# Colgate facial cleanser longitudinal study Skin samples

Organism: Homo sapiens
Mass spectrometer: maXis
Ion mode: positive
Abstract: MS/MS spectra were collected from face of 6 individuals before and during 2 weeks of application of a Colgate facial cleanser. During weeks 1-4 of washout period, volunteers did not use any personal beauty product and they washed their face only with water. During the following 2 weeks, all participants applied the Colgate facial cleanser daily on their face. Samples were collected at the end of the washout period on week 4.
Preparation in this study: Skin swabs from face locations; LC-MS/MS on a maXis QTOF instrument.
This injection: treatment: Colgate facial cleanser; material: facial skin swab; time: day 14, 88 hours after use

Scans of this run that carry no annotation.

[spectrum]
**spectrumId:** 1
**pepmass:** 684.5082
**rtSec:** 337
No.,mass/charge,relative abundance %
1,624.425,7
2,547.153,7
3,474.224,9
4,395.271,11
5,363.215,8
6,332.312,10
7,300.289,88
8,283.287,15
9,282.280,100
10,265.274,18
11,264.276,11
12,251.164,10
13,121.101,8
14,83.047,8

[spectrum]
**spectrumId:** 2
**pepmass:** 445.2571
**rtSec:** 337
No.,mass/charge,relative abundance %
1,406.140,6
2,401.126,6
3,367.329,4
4,367.184,5
5,366.318,23
6,350.298,21
7,349.293,100
8,303.150,4
9,196.121,5
10,195.122,20
11,169.019,4
12,161.100,5
13,147.108,5
14,133.085,12

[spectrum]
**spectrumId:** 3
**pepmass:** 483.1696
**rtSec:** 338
No.,mass/charge,relative abundance %
1,483.169,46
2,405.220,7
3,404.212,26
4,403.211,100
5,401.216,11
6,360.183,5
7,359.185,17
8,289.149,5
9,249.040,9
10,205.020,5

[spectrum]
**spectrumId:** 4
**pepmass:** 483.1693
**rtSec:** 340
No.,mass/charge,relative abundance %
1,483.167,48
2,481.171,5
3,405.215,18
4,404.212,17
5,403.212,100
6,401.219,10
7,359.186,10
8,333.175,12
9,315.163,6
10,295.180,4
11,289.147,6
12,197.073,5

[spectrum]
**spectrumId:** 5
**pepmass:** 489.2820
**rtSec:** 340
No.,mass/charge,relative abundance %
1,489.289,6
2,487.323,6
3,411.208,19
4,350.297,27
5,349.295,100
6,339.077,7
7,332.876,6
8,282.003,6
9,253.165,6
10,253.036,8
11,243.225,8
12,239.150,7
13,195.123,22
14,177.111,8

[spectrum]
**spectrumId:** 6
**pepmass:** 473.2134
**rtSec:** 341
No.,mass/charge,relative abundance %
1,473.220,8
2,394.324,19
3,393.322,100
4,243.234,4
5,239.150,13
6,133.085,9

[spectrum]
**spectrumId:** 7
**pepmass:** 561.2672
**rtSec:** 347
No.,mass/charge,relative abundance %
1,561.267,10
2,483.378,7
3,482.376,31
4,481.372,100
5,327.202,9
6,287.259,5
7,243.231,11
8,239.147,5
9,221.140,6
10,177.114,9
11,133.083,8

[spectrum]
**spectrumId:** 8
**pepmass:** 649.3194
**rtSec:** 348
No.,mass/charge,relative abundance %
1,649.319,100
2,571.424,3
3,570.430,12
4,569.427,44
5,530.374,5
6,529.371,14
7,415.251,2
8,297.241,3
9,287.258,3
10,243.228,4
11,177.113,4
12,133.087,5

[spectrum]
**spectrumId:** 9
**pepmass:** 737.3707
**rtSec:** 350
No.,mass/charge,relative abundance %
1,737.369,100
2,735.495,1
3,735.326,2
4,658.479,3
5,657.475,12
6,638.439,2
7,637.443,3
8,636.437,4
9,635.433,4
10,618.422,3
11,617.423,10
12,399.360,2
13,345.071,1
14,243.224,2

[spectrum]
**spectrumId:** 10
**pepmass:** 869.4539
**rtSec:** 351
No.,mass/charge,relative abundance %
1,869.451,100
2,789.578,27
3,769.515,12
4,768.516,17
5,529.314,6
6,454.253,7
7,399.354,15
8,373.199,24
9,339.191,8
10,296.297,28
11,265.159,7
12,133.087,7
13,117.090,8
14,111.121,8

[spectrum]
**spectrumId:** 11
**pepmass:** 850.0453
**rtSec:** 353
No.,mass/charge,relative abundance %
1,850.050,36
2,809.002,19
3,808.002,100
4,675.974,7
5,563.964,10
6,543.966,5
7,319.938,5

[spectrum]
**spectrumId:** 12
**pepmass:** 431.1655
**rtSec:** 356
No.,mass/charge,relative abundance %
1,426.163,100
2,408.158,78
3,404.165,31
4,390.133,45
5,385.133,56
6,367.114,36
7,328.195,40
8,287.161,72
9,261.090,31
10,229.938,53
11,211.933,47
12,131.972,36
13,113.964,45
14,88.043,32

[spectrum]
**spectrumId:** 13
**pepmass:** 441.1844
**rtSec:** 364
No.,mass/charge,relative abundance %
1,418.179,33
2,414.168,19
3,413.162,58
4,400.159,28
5,398.165,20
6,397.162,18
7,395.156,100
8,377.142,58
9,339.254,16
10,313.177,18
11,279.109,16
12,223.084,17
13,201.025,21
14,190.985,17

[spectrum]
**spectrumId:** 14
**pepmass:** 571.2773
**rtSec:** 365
No.,mass/charge,relative abundance %
1,571.277,21
2,489.320,16
3,487.194,27
4,486.192,100
5,458.209,7
6,345.110,13
7,338.141,9
8,273.261,6
9,272.259,9
10,255.231,10
11,239.087,7
12,194.120,7
13,166.084,17
14,135.043,6

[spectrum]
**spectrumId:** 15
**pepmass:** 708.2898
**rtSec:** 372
No.,mass/charge,relative abundance %
1,628.470,6
2,627.466,12
3,588.411,4
4,587.416,9
5,367.143,5
6,366.136,19
7,365.136,100
8,337.108,5

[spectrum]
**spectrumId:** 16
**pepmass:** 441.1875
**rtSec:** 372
No.,mass/charge,relative abundance %
1,437.182,22
2,436.184,29
3,418.170,39
4,415.159,18
5,414.163,28
6,413.165,100
7,396.152,20
8,395.156,99
9,377.148,32
10,375.133,38
11,357.110,15
12,291.033,15
13,275.037,21
14,89.063,20

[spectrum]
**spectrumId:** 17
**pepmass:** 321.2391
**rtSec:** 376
No.,mass/charge,relative abundance %
1,321.237,100
2,319.220,73
3,319.156,13
4,303.210,14
5,293.208,19
6,293.151,21
7,276.072,17
8,275.194,15
9,267.236,12
10,259.202,18
11,240.032,14
12,225.129,12
13,149.129,19
14,127.121,22

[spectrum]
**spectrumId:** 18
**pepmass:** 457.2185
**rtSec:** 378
No.,mass/charge,relative abundance %
1,457.220,100
2,395.181,1
3,377.328,4
4,377.266,3
5,309.129,2
6,285.218,1
7,271.094,2
8,205.182,1
9,196.124,1
10,195.122,13
11,183.174,2
12,177.121,1
13,133.088,2
14,87.046,1

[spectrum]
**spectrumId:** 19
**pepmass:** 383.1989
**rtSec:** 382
No.,mass/charge,relative abundance %
1,363.294,73
2,327.072,75
3,321.174,82
4,296.189,97
5,267.159,61
6,206.126,78
7,198.118,72
8,187.028,66
9,173.129,65
10,171.104,66
11,142.938,61
12,141.163,100
13,115.074,65
14,95.085,59

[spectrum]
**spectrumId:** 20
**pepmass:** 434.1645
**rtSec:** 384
No.,mass/charge,relative abundance %
1,432.372,18
2,432.316,15
3,431.365,42
4,427.169,17
5,415.270,16
6,411.159,55
7,372.219,20
8,331.193,100
9,313.186,31
10,268.149,17
11,205.068,15
12,145.120,50
13,137.100,17
14,119.095,19

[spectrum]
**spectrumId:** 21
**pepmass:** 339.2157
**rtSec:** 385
No.,mass/charge,relative abundance %
1,339.212,100
2,337.101,15
3,321.236,16
4,310.269,16
5,305.204,11
6,264.250,13
7,255.171,13
8,201.150,21
9,171.115,15
10,161.010,13
11,115.083,11
12,113.128,15
13,99.112,11
14,85.103,26

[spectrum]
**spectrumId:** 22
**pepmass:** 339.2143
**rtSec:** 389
No.,mass/charge,relative abundance %
1,339.213,100
2,337.244,23
3,337.109,68
4,300.254,12
5,296.293,11
6,279.065,15
7,271.095,14
8,193.081,21
9,167.115,16
10,149.137,24
11,99.123,23
12,97.096,14
13,95.083,36
14,85.102,28

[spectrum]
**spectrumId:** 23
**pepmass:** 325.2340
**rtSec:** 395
No.,mass/charge,relative abundance %
1,325.233,100
2,323.253,18
3,322.230,12
4,306.282,12
5,305.249,19
6,300.142,17
7,284.257,12
8,277.218,12
9,266.163,15
10,265.249,12
11,265.206,14
12,173.140,17
13,157.096,12
14,99.079,12

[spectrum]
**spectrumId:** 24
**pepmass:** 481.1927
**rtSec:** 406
No.,mass/charge,relative abundance %
1,481.191,39
2,479.203,4
3,403.249,4
4,402.237,22
5,401.236,100
6,375.222,11
7,331.196,8
8,205.016,5

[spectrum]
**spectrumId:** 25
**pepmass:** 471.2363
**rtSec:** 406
No.,mass/charge,relative abundance %
1,471.236,100
2,451.367,1
3,392.342,9
4,391.342,32
5,391.292,2
6,309.278,2
7,285.284,2
8,196.127,5
9,195.123,22
10,142.935,2
11,133.085,2
12,89.057,1

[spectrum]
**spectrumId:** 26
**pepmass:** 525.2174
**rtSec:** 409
No.,mass/charge,relative abundance %
1,525.215,59
2,447.272,4
3,447.259,4
4,446.263,21
5,445.261,100
6,443.263,10
7,401.235,11
8,399.238,4
9,357.200,5
10,331.193,5
11,249.042,8
12,205.016,6
13,178.997,5
14,133.084,5

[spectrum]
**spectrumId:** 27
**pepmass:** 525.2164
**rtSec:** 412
No.,mass/charge,relative abundance %
1,525.216,52
2,523.221,7
3,447.268,7
4,446.260,31
5,445.259,100
6,444.263,5
7,443.262,12
8,402.234,10
9,401.231,10
10,376.226,5
11,375.219,16
12,249.041,7
13,205.019,6
14,160.990,5

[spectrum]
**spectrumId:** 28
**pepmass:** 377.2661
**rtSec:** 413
No.,mass/charge,relative abundance %
1,360.325,48
2,329.175,36
3,314.146,39
4,313.150,49
5,311.130,36
6,302.191,37
7,295.257,82
8,277.081,33
9,195.123,100
10,180.010,39
11,177.118,84
12,171.133,44
13,169.989,36
14,133.084,72

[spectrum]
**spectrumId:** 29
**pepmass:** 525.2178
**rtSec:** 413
No.,mass/charge,relative abundance %
1,525.217,39
2,523.230,6
3,447.262,6
4,446.271,18
5,445.259,100
6,443.267,8
7,402.236,6
8,401.234,20
9,331.194,5
10,249.032,5

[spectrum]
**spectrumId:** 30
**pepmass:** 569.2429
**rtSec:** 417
No.,mass/charge,relative abundance %
1,569.243,77
2,567.248,5
3,491.295,7
4,490.291,31
5,489.286,100
6,487.292,5
7,446.266,5
8,445.263,17
9,401.232,11
10,375.217,5
11,249.040,11
12,205.013,6

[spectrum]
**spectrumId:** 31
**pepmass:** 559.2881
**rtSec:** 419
No.,mass/charge,relative abundance %
1,559.288,97
2,497.403,5
3,481.400,7
4,480.398,28
5,479.393,100
6,334.150,5
7,333.149,13
8,329.307,4
9,286.279,5
10,285.282,4
11,283.173,20
12,177.110,9
13,133.084,9
14,89.060,7

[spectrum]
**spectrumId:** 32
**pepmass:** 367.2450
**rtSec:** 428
No.,mass/charge,relative abundance %
1,367.245,100
2,365.263,11
3,365.131,2
4,343.300,2
5,342.181,2
6,329.141,2
7,282.249,2
8,262.225,2
9,257.207,4
10,184.074,2
11,183.172,2
12,145.085,4
13,123.118,2
14,76.043,1

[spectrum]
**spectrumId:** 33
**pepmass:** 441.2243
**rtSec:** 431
No.,mass/charge,relative abundance %
1,441.224,100
2,439.350,3
3,439.299,4
4,438.288,3
5,423.251,3
6,361.332,4
7,250.188,4
8,231.053,4
9,203.176,6
10,191.179,3
11,189.163,4
12,177.106,4
13,151.094,11
14,133.084,3

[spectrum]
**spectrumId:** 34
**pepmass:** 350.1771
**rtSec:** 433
No.,mass/charge,relative abundance %
1,335.287,6
2,331.278,5
3,328.167,20
4,327.160,100
5,326.142,5
6,325.161,6
7,313.269,13
8,309.156,8
9,307.138,8
10,221.099,6
11,205.087,4
12,179.070,12

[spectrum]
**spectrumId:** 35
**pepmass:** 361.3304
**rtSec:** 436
No.,mass/charge,relative abundance %
1,300.287,7
2,284.044,7
3,211.243,6
4,181.120,6
5,152.100,10
6,151.096,100
7,133.087,38
8,117.097,6
9,113.134,10
10,111.120,8
11,97.102,8
12,90.063,8
13,89.059,24
14,85.096,9

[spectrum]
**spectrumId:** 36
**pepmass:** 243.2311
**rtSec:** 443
No.,mass/charge,relative abundance %
1,243.229,100
2,225.227,6
3,223.208,11
4,219.866,5
5,207.022,6
6,205.014,6
7,200.956,5
8,198.122,6
9,188.000,6
10,187.171,7
11,163.156,7
12,159.131,6
13,116.964,16
14,103.077,8

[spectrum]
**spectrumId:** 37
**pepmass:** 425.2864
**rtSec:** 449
No.,mass/charge,relative abundance %
1,425.286,100
2,423.313,5
3,378.299,2
4,366.317,2
5,351.305,2
6,337.282,2
7,324.323,3
8,299.266,2
9,242.214,3
10,211.143,2
11,197.144,2
12,139.077,2
13,133.090,2
14,97.104,3

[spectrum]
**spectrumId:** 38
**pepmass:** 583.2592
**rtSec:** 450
No.,mass/charge,relative abundance %
1,583.256,57
2,581.263,5
3,505.306,9
4,504.302,31
5,503.301,100
6,501.305,9
7,460.276,6
8,459.277,13
9,415.249,11
10,389.233,6
11,275.055,4
12,249.042,10
13,205.015,9

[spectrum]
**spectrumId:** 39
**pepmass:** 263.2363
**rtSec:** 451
No.,mass/charge,relative abundance %
1,247.248,32
2,246.229,41
3,245.224,100
4,205.196,31
5,188.006,29
6,177.163,42
7,175.147,51
8,163.151,53
9,161.128,96
10,152.115,36
11,141.161,47
12,121.100,34
13,111.079,42
14,93.063,41

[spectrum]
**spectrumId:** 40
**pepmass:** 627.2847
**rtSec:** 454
No.,mass/charge,relative abundance %
1,627.284,87
2,625.278,8
3,549.329,11
4,548.335,39
5,547.329,100
6,545.335,12
7,504.298,10
8,503.302,16
9,459.273,12
10,415.256,13
11,361.183,30
12,309.200,7
13,249.037,7
14,177.113,8

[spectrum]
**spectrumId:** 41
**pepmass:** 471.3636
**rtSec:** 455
No.,mass/charge,relative abundance %
1,471.362,100
2,469.412,2
3,469.314,12
4,337.090,2
5,313.314,2
6,249.042,2
7,239.151,2
8,179.186,2
9,178.119,2
10,177.113,3
11,166.087,2
12,133.087,3
13,100.110,2
14,89.060,3

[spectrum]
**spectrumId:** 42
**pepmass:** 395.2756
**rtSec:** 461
No.,mass/charge,relative abundance %
1,395.276,100
2,393.305,8
3,372.205,3
4,371.202,3
5,370.202,8
6,367.202,3
7,365.195,5
8,352.208,2
9,349.193,3
10,348.187,4
11,347.188,19
12,330.174,2
13,329.175,6
14,89.059,2

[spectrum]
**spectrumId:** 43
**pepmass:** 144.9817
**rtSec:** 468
No.,mass/charge,relative abundance %
1,144.982,98
2,131.961,8
3,121.966,100
4,103.957,10

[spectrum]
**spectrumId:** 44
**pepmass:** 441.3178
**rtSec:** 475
No.,mass/charge,relative abundance %
1,441.317,100
2,439.317,3
3,424.316,2
4,407.285,2
5,381.285,2
6,339.229,2
7,255.152,2
8,242.782,2
9,201.169,3
10,195.119,2
11,175.167,2
12,151.143,2
13,121.097,3
14,97.099,2

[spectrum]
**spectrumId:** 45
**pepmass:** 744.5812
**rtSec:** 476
No.,mass/charge,relative abundance %
1,744.574,100
2,685.545,22
3,684.555,15
4,683.519,59
5,431.344,13
6,353.157,14
7,335.118,16
8,331.213,14
9,175.096,15
10,169.204,17
11,168.108,15
12,133.084,58
13,117.094,15
14,89.060,16

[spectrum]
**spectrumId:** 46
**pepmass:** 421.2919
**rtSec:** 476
No.,mass/charge,relative abundance %
1,421.293,100
2,419.371,21
3,419.293,24
4,402.331,23
5,381.211,17
6,365.161,22
7,364.318,20
8,363.194,15
9,330.268,18
10,325.289,18
11,291.184,21
12,246.193,19
13,219.072,27
14,161.136,29

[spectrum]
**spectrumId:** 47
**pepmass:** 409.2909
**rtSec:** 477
No.,mass/charge,relative abundance %
1,409.289,100
2,407.314,36
3,367.212,7
4,361.199,6
5,343.193,7
6,326.184,5
7,280.269,6
8,263.241,10
9,200.154,6
10,175.142,7
11,169.034,5
12,161.129,7
13,133.098,5
14,123.116,5

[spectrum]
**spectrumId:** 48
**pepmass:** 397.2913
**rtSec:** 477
No.,mass/charge,relative abundance %
1,397.291,100
2,395.367,7
3,381.296,6
4,271.249,4
5,245.230,3
6,239.167,3
7,234.000,3
8,215.176,4
9,201.158,5
10,185.133,4
11,183.136,4
12,161.129,3
13,159.117,7
14,139.074,6

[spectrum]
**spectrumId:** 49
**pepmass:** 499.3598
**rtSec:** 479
No.,mass/charge,relative abundance %
1,499.362,100
2,497.354,52
3,497.324,30
4,482.381,10
5,480.439,10
6,425.319,12
7,381.274,9
8,339.280,10
9,288.090,10
10,280.263,19
11,251.183,9
12,239.229,9
13,167.064,9
14,97.069,8

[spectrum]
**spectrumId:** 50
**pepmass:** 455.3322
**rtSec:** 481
No.,mass/charge,relative abundance %
1,455.334,100
2,453.356,13
3,437.325,3
4,416.207,3
5,397.171,3
6,383.302,4
7,381.294,11
8,327.286,6
9,299.255,4
10,283.258,3
11,223.092,3
12,135.116,4
13,117.049,3
14,93.070,6

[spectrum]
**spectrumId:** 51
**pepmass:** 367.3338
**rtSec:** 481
No.,mass/charge,relative abundance %
1,365.256,20
2,365.138,100
3,349.299,18
4,342.171,21
5,307.181,16
6,306.176,30
7,245.920,19
8,242.190,18
9,217.202,22
10,216.177,21
11,205.187,20
12,193.155,16
13,182.088,18
14,157.101,17

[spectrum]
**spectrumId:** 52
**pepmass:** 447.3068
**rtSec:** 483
No.,mass/charge,relative abundance %
1,447.307,100
2,445.358,6
3,445.238,2
4,375.182,2
5,359.247,3
6,339.281,2
7,337.246,2
8,308.208,3
9,303.287,2
10,223.113,3
11,199.155,5
12,193.022,2
13,165.125,3
14,88.049,4

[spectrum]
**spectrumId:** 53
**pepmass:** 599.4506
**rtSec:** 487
No.,mass/charge,relative abundance %
1,599.444,27
2,597.480,10
3,597.402,9
4,583.518,26
5,582.509,100
6,564.502,7
7,547.499,7
8,326.277,17
9,281.256,7
10,266.246,11
11,203.126,8
12,151.145,8
13,117.090,7
14,95.086,10

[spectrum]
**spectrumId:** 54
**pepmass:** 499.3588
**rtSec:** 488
No.,mass/charge,relative abundance %
1,499.359,100
2,497.345,13
3,415.252,2
4,411.307,2
5,399.275,2
6,385.245,2
7,308.091,2
8,244.152,2
9,221.141,3
10,201.145,2
11,177.118,2
12,133.086,4
13,125.097,2
14,95.049,2

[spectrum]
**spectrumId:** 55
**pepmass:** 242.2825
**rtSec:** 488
No.,mass/charge,relative abundance %
1,242.280,100
2,205.194,11
3,167.108,5

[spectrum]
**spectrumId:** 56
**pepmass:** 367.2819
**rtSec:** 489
No.,mass/charge,relative abundance %
1,367.278,100
2,365.284,13
3,365.131,46
4,351.262,11
5,259.132,11
6,203.142,11
7,197.077,14
8,191.141,13
9,157.099,21
10,144.111,16
11,138.058,11
12,135.118,21
13,129.095,18
14,121.060,12

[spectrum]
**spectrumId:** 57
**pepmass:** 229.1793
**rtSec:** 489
No.,mass/charge,relative abundance %
1,229.177,100
2,187.116,5
3,182.013,7
4,175.150,9
5,155.144,17

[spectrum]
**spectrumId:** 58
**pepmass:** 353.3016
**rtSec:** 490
No.,mass/charge,relative abundance %
1,353.298,100
2,338.047,6
3,331.304,27
4,324.314,6
5,318.319,3
6,317.320,3
7,313.284,6
8,300.283,5
9,295.284,11
10,268.985,11
11,172.116,5
12,149.095,5
13,113.089,7

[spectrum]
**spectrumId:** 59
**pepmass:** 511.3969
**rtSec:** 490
No.,mass/charge,relative abundance %
1,511.392,100
2,377.203,38
3,370.285,32
4,327.156,41
5,301.161,38
6,283.277,36
7,266.246,32
8,264.256,36
9,253.028,37
10,240.233,40
11,207.099,33
12,167.066,50
13,123.042,43
14,115.075,32

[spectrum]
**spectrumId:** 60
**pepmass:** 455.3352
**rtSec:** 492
No.,mass/charge,relative abundance %
1,455.329,100
2,421.347,8
3,420.232,6
4,397.319,7
5,313.227,8
6,313.063,6
7,301.227,7
8,233.185,7
9,207.021,7
10,195.138,11
11,173.129,9
12,159.114,6
13,133.083,7
14,125.063,11

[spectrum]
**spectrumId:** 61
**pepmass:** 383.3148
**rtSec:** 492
No.,mass/charge,relative abundance %
1,383.317,100
2,381.355,15
3,365.334,9
4,359.198,5
5,227.182,15
6,211.207,8
7,211.017,7
8,206.201,9
9,191.063,5
10,146.109,9
11,121.099,6
12,109.102,6
13,99.079,9
14,95.085,6

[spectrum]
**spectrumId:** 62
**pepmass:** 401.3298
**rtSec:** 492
No.,mass/charge,relative abundance %
1,399.310,11
2,399.257,9
3,383.314,31
4,314.288,8
5,296.292,15
6,286.244,25
7,285.243,100
8,247.170,9
9,192.182,9
10,174.116,12
11,173.117,51
12,163.072,8
13,145.084,9
14,100.118,8

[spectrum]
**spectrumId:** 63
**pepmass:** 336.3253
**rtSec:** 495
No.,mass/charge,relative abundance %
1,336.326,100
2,334.187,4
3,321.310,3
4,319.292,4
5,310.066,2
6,292.146,4
7,281.263,5
8,181.083,3
9,111.114,5
10,109.107,7

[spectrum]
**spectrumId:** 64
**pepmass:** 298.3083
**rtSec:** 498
No.,mass/charge,relative abundance %
1,298.307,100
2,279.079,9
3,263.239,14
4,257.244,25
5,241.136,8
6,230.215,7
7,229.217,24
8,229.194,14
9,228.187,15
10,216.187,8
11,175.149,18
12,161.126,10
13,99.121,15
14,97.099,13

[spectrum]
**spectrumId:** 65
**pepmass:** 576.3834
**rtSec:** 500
No.,mass/charge,relative abundance %
1,576.385,100
2,574.403,45
3,573.429,43
4,551.295,26
5,455.320,24
6,301.269,24
7,213.073,24
8,179.131,24
9,177.112,36
10,137.133,32
11,133.084,46
12,127.153,34
13,122.061,24
14,101.094,28

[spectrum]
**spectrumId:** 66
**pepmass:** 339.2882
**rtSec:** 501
No.,mass/charge,relative abundance %
1,339.285,100
2,337.100,26
3,321.319,15
4,300.282,13
5,271.229,9
6,253.186,6
7,247.232,8
8,241.142,15
9,156.134,13
10,117.097,16
11,114.089,9
12,95.085,12
13,86.064,14

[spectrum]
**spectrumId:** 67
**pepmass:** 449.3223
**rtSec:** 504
No.,mass/charge,relative abundance %
1,449.320,100
2,447.327,12
3,447.285,9
4,434.334,9
5,429.238,11
6,390.388,12
7,369.351,7
8,335.190,8
9,281.138,9
10,267.058,14
11,251.039,5
12,202.917,8
13,146.087,9
14,131.071,13

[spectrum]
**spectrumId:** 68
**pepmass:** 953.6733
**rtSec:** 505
No.,mass/charge,relative abundance %
1,953.673,100
2,951.638,11
3,950.583,5
4,939.725,6
5,933.685,6
6,867.667,6
7,866.627,12
8,865.621,14
9,835.539,5
10,555.330,6
11,470.389,5
12,337.170,5
13,207.092,6
14,195.974,6

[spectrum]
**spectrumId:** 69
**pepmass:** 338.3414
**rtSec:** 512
No.,mass/charge,relative abundance %
1,338.338,100
2,336.327,35
3,336.295,7
4,336.193,8
5,322.303,10
6,321.311,15
7,280.154,13
8,254.289,16
9,198.184,11
10,188.975,9
11,184.080,13
12,181.085,8
13,136.125,9
14,111.116,14

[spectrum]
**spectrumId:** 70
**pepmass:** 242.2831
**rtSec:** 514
No.,mass/charge,relative abundance %
1,242.281,100
2,226.190,15
3,199.104,7
4,123.080,9
5,95.085,10

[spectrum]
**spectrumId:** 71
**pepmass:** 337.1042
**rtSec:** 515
No.,mass/charge,relative abundance %
1,337.104,100
2,335.184,4
3,321.325,12
4,320.324,7
5,292.220,9
6,255.248,3
7,240.236,5
8,238.223,7
9,231.276,2
10,223.201,7
11,223.069,9
12,184.077,5
13,177.159,9
14,135.120,9

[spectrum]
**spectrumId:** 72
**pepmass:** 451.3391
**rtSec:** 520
No.,mass/charge,relative abundance %
1,451.339,100
2,449.194,2
3,390.210,2
4,345.327,1
5,314.210,1
6,310.299,2
7,295.112,2
8,283.155,1
9,279.181,2
10,258.250,1
11,235.126,2
12,209.078,2
13,171.136,1
14,132.084,1

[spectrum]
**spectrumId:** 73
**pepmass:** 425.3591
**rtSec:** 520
No.,mass/charge,relative abundance %
1,425.354,100
2,423.263,8
3,313.267,9
4,301.292,9
5,223.127,13
6,217.190,12
7,175.153,11
8,173.134,11
9,167.145,9
10,165.129,10
11,157.093,12
12,121.099,10
13,107.085,8
14,87.048,13

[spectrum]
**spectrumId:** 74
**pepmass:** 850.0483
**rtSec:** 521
No.,mass/charge,relative abundance %
1,850.040,52
2,847.597,21
3,809.003,15
4,808.004,100
5,675.972,18
6,563.962,8
7,543.952,7
8,474.935,7
9,431.948,10
10,393.294,10
11,319.928,12
12,299.926,8
13,248.916,15
14,246.921,8

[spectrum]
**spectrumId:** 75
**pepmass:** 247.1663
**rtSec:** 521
No.,mass/charge,relative abundance %
1,230.148,17
2,206.138,16
3,191.064,15
4,189.110,9
5,189.071,13
6,173.017,16
7,165.115,11
8,125.087,11
9,124.110,6
10,124.085,100

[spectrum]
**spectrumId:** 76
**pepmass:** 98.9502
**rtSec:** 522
No.,mass/charge,relative abundance %
1,98.950,100
2,80.941,24

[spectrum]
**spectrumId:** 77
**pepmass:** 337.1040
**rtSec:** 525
No.,mass/charge,relative abundance %
1,337.104,100
2,335.271,4
3,335.214,6
4,321.318,14
5,319.168,5
6,319.139,4
7,303.077,11
8,279.120,7
9,277.171,5
10,251.134,6
11,245.191,3
12,240.242,5
13,114.088,5

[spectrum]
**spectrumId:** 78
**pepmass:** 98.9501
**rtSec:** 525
No.,mass/charge,relative abundance %
1,99.077,15
2,99.058,54
3,98.949,100
4,98.069,52

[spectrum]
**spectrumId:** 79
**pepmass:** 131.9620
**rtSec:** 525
No.,mass/charge,relative abundance %
1,122.972,4
2,121.967,100
3,103.955,12

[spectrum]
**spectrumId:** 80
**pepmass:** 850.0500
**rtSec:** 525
No.,mass/charge,relative abundance %
1,850.043,23
2,847.606,8
3,808.989,7
4,807.994,100
5,675.979,14
6,583.972,6
7,555.400,4
8,461.190,4
9,364.253,4
10,329.975,5
11,246.930,4
12,245.928,6
13,223.067,5
14,217.066,4

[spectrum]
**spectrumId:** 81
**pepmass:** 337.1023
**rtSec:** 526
No.,mass/charge,relative abundance %
1,337.103,100
2,335.240,7
3,335.185,20
4,321.321,16
5,291.157,7
6,277.029,9
7,240.237,11
8,236.247,13
9,226.217,5
10,214.987,11
11,142.118,8
12,97.105,6
13,78.920,3

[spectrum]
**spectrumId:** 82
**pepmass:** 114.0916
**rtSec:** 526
No.,mass/charge,relative abundance %
1,114.091,100
2,113.073,14

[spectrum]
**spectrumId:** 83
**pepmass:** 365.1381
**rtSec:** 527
No.,mass/charge,relative abundance %
1,365.134,100
2,363.254,7
3,363.170,9
4,267.115,9
5,265.147,14
6,209.071,11
7,207.058,6
8,195.119,5
9,143.108,11
10,115.076,6
11,113.064,12

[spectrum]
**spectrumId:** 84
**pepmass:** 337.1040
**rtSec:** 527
No.,mass/charge,relative abundance %
1,337.103,100
2,335.267,11
3,335.162,5
4,334.066,4
5,290.116,3
6,279.147,3
7,265.132,3
8,237.235,3
9,227.167,5
10,221.221,5
11,181.152,5
12,175.102,3
13,167.073,5
14,135.119,3

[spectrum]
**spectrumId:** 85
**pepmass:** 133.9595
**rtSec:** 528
No.,mass/charge,relative abundance %
1,133.960,14
2,123.964,100
3,122.971,14
4,105.951,48
5,91.052,15

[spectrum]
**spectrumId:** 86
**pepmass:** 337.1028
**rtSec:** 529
No.,mass/charge,relative abundance %
1,337.106,100
2,326.917,5
3,321.317,15
4,304.297,4
5,303.315,9
6,295.181,6
7,254.245,5
8,249.109,6
9,233.224,4
10,219.095,5
11,207.048,4
12,195.176,4
13,163.145,5
14,111.114,4

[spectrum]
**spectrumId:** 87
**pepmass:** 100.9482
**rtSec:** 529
No.,mass/charge,relative abundance %
1,98.072,100

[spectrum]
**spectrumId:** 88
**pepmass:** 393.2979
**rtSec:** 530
No.,mass/charge,relative abundance %
1,393.295,100
2,391.239,11
3,391.103,8
4,377.331,11
5,367.159,10
6,305.169,7
7,296.937,7
8,295.229,9
9,277.173,6
10,171.116,10
11,167.030,10
12,150.033,7
13,139.109,17
14,109.022,10

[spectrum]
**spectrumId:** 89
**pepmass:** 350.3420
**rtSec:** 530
No.,mass/charge,relative abundance %
1,350.344,100
2,348.194,7
3,333.286,5
4,305.209,5
5,264.217,3
6,263.170,9
7,225.085,8
8,191.035,10
9,166.059,3
10,151.151,16
11,113.132,5

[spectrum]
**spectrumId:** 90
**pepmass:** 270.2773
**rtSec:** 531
No.,mass/charge,relative abundance %
1,270.276,100
2,254.217,8
3,251.196,11
4,240.226,8
5,211.203,13
6,211.091,11
7,209.113,11
8,209.089,12
9,158.145,15
10,125.132,9
11,123.083,11

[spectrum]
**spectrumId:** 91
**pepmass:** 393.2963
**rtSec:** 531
No.,mass/charge,relative abundance %
1,393.298,100
2,391.315,24
3,391.247,7
4,391.180,11
5,351.162,5
6,319.176,6
7,307.171,6
8,305.162,6
9,286.266,5
10,237.110,7
11,201.159,6
12,191.063,7
13,173.138,10
14,149.027,10
